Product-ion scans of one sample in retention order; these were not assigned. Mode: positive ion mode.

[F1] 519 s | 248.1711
83.0639:151,84.0491:46,106.0549:46,107.0624:91,123.0788:61,124.0894:999,148.0867:135,165.1165:93,172.0667:61,206.1404:72

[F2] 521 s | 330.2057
81.0719:122,83.0620:643,86.0619:130,88.0807:126,91.0541:88,107.0645:360,108.0669:214,124.0903:999,131.0644:172,147.0572:130,148.0901:425,165.1149:352,187.0500:134,190.1315:153,198.1015:77,206.1436:111,213.1205:119,231.1234:138,241.0987:134,290.1576:176,328.2051:122,330.2021:107

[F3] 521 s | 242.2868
94.0689:40,105.0298:64,111.0404:54,113.0199:43,120.0594:43,120.0906:40,129.0506:110,130.0672:41,134.0772:83,150.1118:51,168.0599:33,199.1211:26,224.2105:40,227.1327:51,242.2854:999

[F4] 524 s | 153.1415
93.0729:25,98.0873:56,110.0729:58,110.0907:44,111.0677:30,111.0768:35,111.0913:58,112.0875:99,122.0779:65,123.0898:34,125.0834:31,125.1091:130,136.0743:38,137.0990:45,153.1404:999

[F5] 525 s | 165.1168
82.0678:158,83.0636:271,84.0633:154,107.0633:881,110.0889:90,112.0670:54,119.9723:140,122.1006:127,123.0935:104,123.1194:145,124.0890:999,125.0715:221,125.0850:221,126.0711:158,136.0864:145,146.0876:221,148.0870:267,149.0971:99,149.1091:95,165.1152:294

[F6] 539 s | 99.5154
74.9407:293,88.0064:234,92.9499:72,97.0126:999

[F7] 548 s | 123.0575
78.0376:141,79.0445:124,80.0515:876,96.0498:230,106.0278:79,123.0577:999

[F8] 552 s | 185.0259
76.9528:213,79.0573:151,82.0677:120,83.0595:96,84.9616:522,93.9562:106,102.9751:144,113.9655:203,116.0676:100,116.9730:999,117.9809:278,118.9801:113,119.9641:199,119.9998:151,120.9433:96,123.0377:134,126.0429:96,134.9865:110,137.9743:110,155.9770:110,177.0434:137,177.8809:137

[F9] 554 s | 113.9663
90.9508:999,92.9551:103,100.0109:83,100.0315:108,100.9473:149,108.9609:588,113.9686:108

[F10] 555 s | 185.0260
84.9623:776,89.9633:160,93.9600:100,98.9719:126,101.9538:134,102.9779:175,113.9708:119,116.9744:999,118.9482:282,118.9710:134,119.9638:137,123.0179:167,128.9869:141,131.9765:108,146.9992:111,148.9637:104,152.0312:108,155.9877:178,156.9780:141,167.9787:178,178.9710:126,183.0235:134

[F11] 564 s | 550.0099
76.9348:190,90.9453:159,95.0119:239,108.9602:228,110.9566:162,115.9634:353,117.9623:363,126.9728:187,133.9750:999,151.9853:283,185.9492:197,245.9331:173,246.9348:169,247.9398:183,248.9181:200,273.3216:173,302.3190:225,321.9442:277,334.3927:145,440.4398:214,454.9305:145,526.9972:287

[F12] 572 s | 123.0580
78.0380:155,80.0540:727,84.9652:36,96.0465:427,99.9509:54,106.0293:58,123.0577:999

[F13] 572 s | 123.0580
78.0356:28,80.0525:533,96.0464:221,123.0567:999

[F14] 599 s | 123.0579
78.0359:150,80.0509:685,95.0470:40,96.0466:192,123.0586:999

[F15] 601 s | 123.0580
78.0383:245,80.0529:999,96.0477:109,106.0327:68,123.0578:918

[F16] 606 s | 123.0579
78.0371:210,80.0514:686,96.0478:139,123.0578:999

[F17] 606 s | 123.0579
78.0370:117,80.0527:704,96.0487:163,123.0576:999

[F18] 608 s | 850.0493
190.0085:82,212.9280:92,234.9800:71,245.9354:190,246.9260:101,247.9138:60,250.9153:60,254.9395:67,292.9329:67,299.9290:82,319.9339:192,339.9541:66,431.9857:69,563.9574:96,566.9415:59,637.6940:69,675.9728:243,693.9905:108,752.0070:78,807.9983:999,809.0164:188,810.0039:80

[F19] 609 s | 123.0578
78.0377:97,80.0515:915,96.0468:235,123.0560:999

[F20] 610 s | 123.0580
78.0333:97,79.0461:60,80.0525:837,81.0492:63,90.9894:40,95.0612:36,96.0451:111,97.0146:50,123.0583:999

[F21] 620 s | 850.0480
245.9388:108,246.9202:140,247.9355:152,254.9665:67,258.9619:106,266.9266:137,319.9352:180,355.9671:77,359.9479:137,391.9376:91,411.9458:87,430.9612:83,451.9649:78,510.8219:75,543.9565:70,563.9615:175,583.9715:73,675.9882:202,693.9858:114,808.0055:999,809.0082:251,850.0440:85

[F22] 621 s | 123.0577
80.0526:564,81.0569:44,96.0465:252,99.0077:73,123.0585:999

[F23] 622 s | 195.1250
95.0487:114,103.9537:48,107.0513:999,107.1032:118,108.0541:118,128.9536:118,134.8796:121,135.0476:738,135.1592:48,136.9534:143,151.0298:165,168.9905:180

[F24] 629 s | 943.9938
181.8867:134,186.9930:119,464.7883:213,524.8331:124,537.3495:89,555.1456:188,559.8774:153,567.7584:74,569.8026:104,624.6671:109,626.8412:54,663.4120:69,666.9652:99,713.7040:153,713.8350:109,720.2912:109,731.9280:114,861.7007:139,873.8340:69,901.9777:59,940.9778:143,943.9969:999

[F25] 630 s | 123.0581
80.0529:999,96.0475:151,106.0334:59,123.0571:848

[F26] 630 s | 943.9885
183.9552:134,267.1645:138,374.3983:94,459.2897:127,475.2800:116,481.7349:84,504.9538:94,551.2683:120,589.8776:149,592.6628:87,614.7166:94,623.6655:91,643.7477:134,822.4285:76,848.2562:91,943.9817:999

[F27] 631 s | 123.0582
78.0393:95,80.0523:999,81.0562:59,96.0488:193,123.0576:871

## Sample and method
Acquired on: maXis
Run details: run type: blank
Project: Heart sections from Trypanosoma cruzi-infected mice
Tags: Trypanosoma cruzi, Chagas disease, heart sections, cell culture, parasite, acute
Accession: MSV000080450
